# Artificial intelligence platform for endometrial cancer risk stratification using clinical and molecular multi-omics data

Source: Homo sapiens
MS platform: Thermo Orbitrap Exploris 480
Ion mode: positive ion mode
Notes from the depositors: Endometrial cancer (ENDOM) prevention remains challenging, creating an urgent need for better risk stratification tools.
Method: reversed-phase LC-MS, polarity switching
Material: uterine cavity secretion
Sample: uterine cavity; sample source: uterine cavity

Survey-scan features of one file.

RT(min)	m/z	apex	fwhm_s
4.04	828.422	9.6e7	5
4.04	621.444	9.3e7	4
4.04	709.791	8.8e7	4
4.04	993.304	8.7e7	5
4.04	710.220	8.4e7	4
4.04	621.193	7.7e7	4
4.04	621.569	7.6e7	4
4.04	710.364	5.9e7	4
4.04	994.106	5.8e7	5
4.04	827.754	3.8e7	4
4.04	993.104	3.4e7	5
4.04	828.756	3.4e7	4
4.04	709.647	3.4e7	3
4.04	621.068	2.9e7	4
4.04	710.507	2.8e7	3
4.04	621.819	2.2e7	4
4.04	997.901	1.7e7	5
4.05	998.101	1.8e7	5
4.07	298.097	2.5e7	4
4.08	476.306	5.1e7	3
4.08	481.262	2.6e7	3
4.08	413.249	1.5e7	3
4.11	988.313	1.5e7	4
4.15	215.125	4.5e7	7
4.15	520.333	4.2e7	3
4.15	358.201	3.5e7	4
4.17	457.275	1.5e7	3
4.21	564.359	3.4e7	4
4.27	608.385	2.3e7	4
4.31	652.411	1.7e7	3
4.32	260.186	7.4e7	4
4.45	675.818	1.8e7	3
4.47	768.850	4.2e7	4
4.49	102.128	1.5e7	6
4.51	271.152	1.5e7	6
4.56	733.331	1.7e7	4
4.58	217.107	3.4e7	3
4.58	239.089	2.3e7	3
4.58	173.081	1.5e7	3
4.59	102.128	1.6e7	6
4.63	533.340	1.7e7	4
4.65	555.354	1.8e7	3
4.68	577.367	2.2e7	3
4.70	599.380	2.3e7	4
4.71	273.168	6.5e7	8
4.72	621.393	2.1e7	4
4.74	643.406	2.2e7	3
4.75	726.735	4.0e7	4
4.77	665.419	2.2e7	4
4.78	687.432	2.0e7	3
4.79	102.128	1.9e7	13
4.80	709.445	1.9e7	3
4.82	731.458	1.5e7	4
4.83	776.836	2.7e7	4
4.83	508.326	1.7e7	3
4.83	753.471	1.5e7	3
4.84	523.001	2.0e7	3
4.86	537.676	1.5e7	4
4.88	552.352	1.5e7	3
4.89	567.027	1.5e7	4
4.99	286.202	1.8e7	8
5.03	102.128	2.3e7	14
5.10	239.092	2.6e7	4
5.16	331.209	3.7e7	7
5.23	329.280	1.7e7	4
5.24	102.128	2.8e7	13
5.27	283.238	1.6e7	4
5.37	251.173	3.3e7	4
5.40	102.128	3.3e7	6
5.42	171.149	2.1e7	3
5.50	102.128	3.4e7	5
5.53	288.217	3.7e7	4
5.73	297.254	3.4e7	4
5.74	246.243	2.7e7	4
5.76	331.205	5.3e7	5
5.77	118.123	2.9e7	51
5.97	102.128	5.0e7	34
5.98	314.233	1.8e7	4
6.02	212.165	1.5e7	4
6.03	204.102	3.5e7	4
6.10	311.269	9.1e9	5
6.10	333.251	1.4e9	5
6.10	293.259	5.7e8	5
6.10	643.513	2.0e8	5
6.10	621.531	6.4e7	3
6.10	349.225	4.4e7	5
6.10	166.159	3.1e7	5
6.15	412.390	1.6e7	8
6.16	369.322	9.0e7	11
6.25	118.123	3.7e7	9
6.32	316.248	2.8e7	4
6.32	88.112	1.5e7	7
6.35	274.274	2.0e8	4
6.36	226.180	3.8e7	3
6.36	266.173	2.6e7	4
6.37	255.207	7.3e7	3
6.37	277.189	6.1e7	3
6.37	88.112	1.7e7	6
6.38	102.128	6.6e7	15
6.42	230.248	3.3e7	4
6.44	102.128	6.9e7	4
6.49	288.290	7.0e7	4
6.50	257.175	3.4e7	3
6.50	297.167	1.8e7	3
6.55	102.128	6.7e7	4
6.56	88.112	1.7e7	9
6.61	181.086	2.6e7	4
6.61	158.154	1.7e7	5
6.62	288.290	7.7e7	4
6.63	116.107	2.0e7	31
6.63	88.112	1.9e7	7
6.67	118.123	5.2e7	25
6.68	102.128	7.9e7	11
6.70	633.255	6.2e7	4
6.73	88.112	1.8e7	3
6.75	304.300	2.2e8	6
6.75	118.123	4.8e7	5
6.75	116.107	1.9e7	8
6.77	393.286	2.3e7	4
6.78	376.259	1.7e8	4
6.78	477.380	3.5e7	4
6.78	398.241	2.6e7	4
6.78	434.312	1.5e7	4
6.81	118.123	5.5e7	4
6.81	88.112	2.2e7	5
6.84	232.133	1.3e9	4
6.84	254.115	7.1e7	4
6.84	188.071	3.3e7	4
6.84	88.112	2.2e7	2
6.84	203.094	2.1e7	4
6.87	102.128	8.9e7	9
6.87	116.107	2.2e7	8
6.89	302.306	4.8e7	4
6.89	512.335	3.0e7	5
6.97	102.128	9.5e7	6
6.97	74.060	1.5e7	9
7.00	116.107	2.2e7	7
7.03	316.321	1.5e7	5
7.05	116.107	2.3e7	3
7.06	102.128	9.4e7	5
7.06	453.188	1.8e7	7
7.08	621.531	1.2e8	4
7.08	643.513	5.7e7	4
7.08	679.584	2.8e7	4
7.11	415.211	1.7e8	4
7.11	437.193	9.8e7	4
7.11	473.264	4.4e7	5
7.11	116.107	2.4e7	4
7.11	119.086	2.4e7	4
7.11	453.167	1.8e7	4
7.14	118.123	6.7e7	21
7.21	102.128	1.1e8	13
7.21	118.123	6.6e7	4
7.22	415.211	4.5e7	4
7.22	437.193	3.6e7	5
7.27	116.107	2.4e7	3
7.32	102.128	1.1e8	3
7.32	116.107	2.6e7	3
7.33	118.123	6.7e7	6
7.33	74.060	1.7e7	17
7.34	132.138	6.1e7	70
7.34	282.279	2.7e7	4
7.40	102.128	1.2e8	7
7.40	74.060	1.7e7	9
7.46	132.138	6.2e7	7
7.49	535.157	4.6e7	4
7.51	102.128	1.2e8	5
7.52	326.378	1.8e7	5
7.53	88.112	2.9e7	41
7.55	471.340	1.4e7	4
7.57	449.327	1.5e7	4
7.60	836.593	1.8e7	3
7.62	102.128	1.4e8	5
7.62	74.060	2.0e7	12
7.63	792.567	2.8e7	4
7.65	748.541	4.8e7	3
7.65	372.311	2.4e7	4
7.69	704.515	6.4e7	4
7.69	88.112	3.2e7	11
7.70	102.128	1.5e8	6
7.70	118.123	8.2e7	22
7.70	116.107	3.1e7	27
7.70	433.177	2.8e7	4
7.70	623.090	1.5e7	4
7.71	660.489	7.7e7	4
7.72	280.264	4.2e7	4
7.72	320.256	3.9e7	4
7.72	608.414	2.0e7	4
7.73	593.739	2.0e7	4
7.74	616.463	9.0e7	3
7.75	579.063	2.4e7	4
7.76	564.388	2.4e7	4
7.77	572.436	8.5e7	4
7.79	549.713	2.8e7	4
7.79	815.552	1.9e7	4
7.80	793.539	3.0e7	4
7.80	535.037	2.9e7	3
7.81	528.410	8.6e7	4
7.81	533.366	1.5e7	3
7.82	102.128	1.5e8	15
